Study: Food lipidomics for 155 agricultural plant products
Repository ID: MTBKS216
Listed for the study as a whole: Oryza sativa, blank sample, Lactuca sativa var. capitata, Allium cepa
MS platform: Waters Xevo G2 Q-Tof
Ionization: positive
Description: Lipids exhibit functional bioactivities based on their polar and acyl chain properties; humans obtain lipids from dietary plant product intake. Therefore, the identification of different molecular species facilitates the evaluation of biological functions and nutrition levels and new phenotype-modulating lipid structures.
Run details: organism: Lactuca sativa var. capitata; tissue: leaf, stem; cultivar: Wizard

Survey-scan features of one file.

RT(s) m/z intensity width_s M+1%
14 203.051 3.5e3 7 -
15 600.205 1.9e3 6 52
17 219.026 5.9e3 5 -
17 291.047 6.3e3 5 14
18 259.021 1.9e3 4 -
18 381.079 2.7e3 7 13
19 411.102 1.9e3 3 -
19 415.170 5.4e3 3 -
19 444.202 1.9e3 2 -
20 197.117 1.8e3 5 17
20 202.122 5.6e3 3 24
20 399.196 1.9e3 4 -
22 241.085 2.4e3 6 19
22 225.147 2.1e3 5 -
22 226.180 2.1e3 7 -
27 181.122 3.2e3 7 -
27 199.132 2.5e3 8 -
33 193.121 1.8e3 6 -
38 225.195 2.0e3 7 -
40 213.148 2.0e3 7 -
42 288.290 1.6e3 4 -
46 227.064 1.9e3 7 -
48 299.090 1.8e3 8 -
48 268.190 3.1e3 3 -
49 267.185 5.6e3 6 -
53 293.209 2.0e3 4 -
54 227.164 6.8e3 7 17
54 181.122 2.9e3 7 17
58 452.321 3.0e3 8 -
68 599.410 2.5e3 7 -
76 316.285 5.5e3 6 17
76 191.072 2.7e3 6 11
76 279.160 1.2e4 6 21
77 149.025 3.5e4 6 8
77 167.035 2.0e3 7 13
79 205.087 9.1e3 6 15
79 209.082 4.9e3 7 -
79 265.145 5.8e3 7 19
80 281.166 4.2e3 6 -
83 518.324 1.7e3 8 -
85 999.805 2.2e3 4 16
86 1000.051 2.7e3 2 -
89 537.303 3.7e3 4 27
89 410.274 2.2e3 2 -
90 410.279 1.9e3 5 31
91 318.302 2.7e3 5 -
91 497.312 2.6e3 3 -
91 409.275 6.6e3 6 -
93 995.548 1.7e3 3 35
94 995.804 1.8e3 4 -
94 584.422 1.8e3 5 -
94 996.045 1.7e3 2 -
96 353.269 1.3e4 9 22
96 532.347 6.2e3 5 29
96 537.302 5.4e3 5 21
96 583.414 3.9e3 9 -
96 261.223 2.4e3 3 -
101 520.339 4.5e3 7 29
103 409.274 3.1e3 4 33
104 583.414 1.8e3 4 -
106 290.235 1.8e3 3 -
106 618.419 1.9e3 4 -
108 504.323 2.2e4 3 32
108 487.297 1.1e4 4 42
108 545.350 3.1e3 4 -
109 546.360 1.8e3 5 -
109 228.233 4.6e3 3 -
110 995.305 8.4e3 3 -
110 1327.409 6.5e3 3 30
110 1327.077 5.5e3 3 73
110 995.807 2.2e4 3 61
110 995.554 1.9e4 3 114
110 1327.741 5.7e3 3 10
113 618.429 2.7e3 4 -
115 496.339 5.6e3 4 25
117 991.808 1.6e4 4 63
117 991.556 1.5e4 4 111
117 991.307 6.7e3 3 -
117 1321.416 2.8e3 4 205
118 393.278 2.9e3 4 -
119 353.269 1.4e4 4 22
119 375.262 9.8e3 4 24
119 261.222 5.6e3 4 14
119 370.295 2.6e3 5 -
119 243.211 2.1e3 5 -
122 618.426 1.1e4 4 -
122 619.432 1.2e4 4 34
122 601.427 2.6e3 6 -
123 686.447 1.7e3 5 30
125 336.325 1.1e4 5 26
126 700.449 1.7e3 3 -
126 228.197 2.7e3 4 -
126 354.336 1.8e3 3 -
129 352.320 1.2e4 4 26
130 566.379 1.3e5 5 33
130 383.314 1.0e4 4 22
130 601.422 3.6e3 14 48
135 704.482 3.3e3 5 38
136 355.283 1.3e4 5 18
136 263.237 1.1e4 5 16
136 337.273 6.5e3 5 23
136 377.264 6.0e3 5 16
136 245.226 4.0e3 4 -
136 372.311 3.6e3 4 25
136 662.440 1.9e3 5 -
137 315.253 4.6e4 4 20
137 259.191 4.2e3 4 -
137 301.238 3.0e3 5 -
138 241.180 3.7e3 4 -
138 814.521 3.4e3 5 41
139 1154.650 4.1e3 3 169
139 352.321 2.8e3 5 23
139 646.456 2.4e3 6 -
140 726.477 9.6e3 4 42
140 731.432 5.0e3 3 43
140 800.514 2.1e3 5 39
140 772.475 3.5e3 5 64
141 529.390 2.3e3 3 -
141 1155.678 2.1e3 2 -
141 702.468 4.6e3 8 41
142 256.263 1.6e4 3 15
142 619.432 1.8e3 11 37
143 660.425 2.8e3 6 -
144 826.523 4.6e3 5 45
144 566.393 4.2e3 5 -
145 784.475 6.7e3 4 44
146 354.336 3.1e3 6 16
146 680.485 2.5e3 7 -
148 638.440 3.3e3 7 40
149 1149.662 1.0e4 4 43
149 1150.329 7.3e3 4 -
149 790.518 1.7e3 4 -
150 1149.993 9.5e3 5 -
150 331.283 5.1e3 6 -
150 313.271 3.7e3 4 -
151 748.478 3.9e3 5 -
152 583.413 4.2e4 8 41
152 654.431 2.4e3 6 -
153 601.422 1.3e5 8 41
153 600.416 7.5e4 15 -
153 565.404 1.5e4 8 47
153 181.121 3.9e3 10 -
153 678.472 3.7e3 6 -
153 824.553 2.2e3 11 -
155 599.409 4.0e3 9 -
155 636.419 3.5e3 5 -
155 840.540 2.0e3 7 -
156 828.538 1.2e4 7 53
156 1077.234 2.8e3 5 -
157 786.490 2.1e4 5 -
157 1077.903 2.4e3 5 13
158 282.221 1.8e4 4 -
161 970.619 1.6e3 5 70
162 601.423 3.3e5 6 42
162 228.196 1.1e4 4 13
162 986.601 4.6e3 5 -
162 491.351 2.8e3 8 -
162 1071.570 1.9e3 4 -
162 221.156 1.9e3 6 -
162 444.381 1.9e3 4 -
162 211.168 1.9e3 8 -
162 509.359 1.8e3 3 -
163 1072.233 2.8e3 5 28
163 193.160 2.3e3 5 -
166 842.551 3.6e3 5 39
166 804.538 8.2e3 5 49
167 284.295 2.8e4 4 -
167 762.491 2.7e4 4 50
167 800.506 6.9e3 6 47
169 822.562 1.8e3 12 -
171 228.197 7.7e3 4 16
171 1071.556 1.9e3 8 165
173 433.797 2.7e3 7 43
174 806.536 7.3e3 9 55
174 848.577 5.7e3 6 51
174 420.770 1.7e3 5 -
175 310.310 5.2e3 5 -
175 1066.900 3.7e3 4 -
175 1067.240 2.8e3 6 -
175 818.553 2.5e3 7 41
177 824.552 2.2e4 5 50
177 776.505 8.0e3 4 46
178 611.467 9.2e3 5 33
178 773.519 8.6e3 5 42
178 813.518 4.4e3 6 -
178 809.558 3.8e3 5 -
178 789.515 2.9e3 5 58
178 829.503 2.8e3 5 -
178 811.498 2.1e3 6 -
178 627.464 2.0e3 6 32
178 814.511 1.8e3 7 -
182 602.427 3.3e4 7 -
182 441.797 1.7e3 7 51
183 850.593 1.7e4 7 54
183 442.802 3.5e3 7 -
183 420.772 2.0e3 9 30
185 585.427 2.4e4 8 44
185 808.549 2.1e4 12 49
185 584.419 9.8e3 10 -
185 434.806 5.8e3 7 23
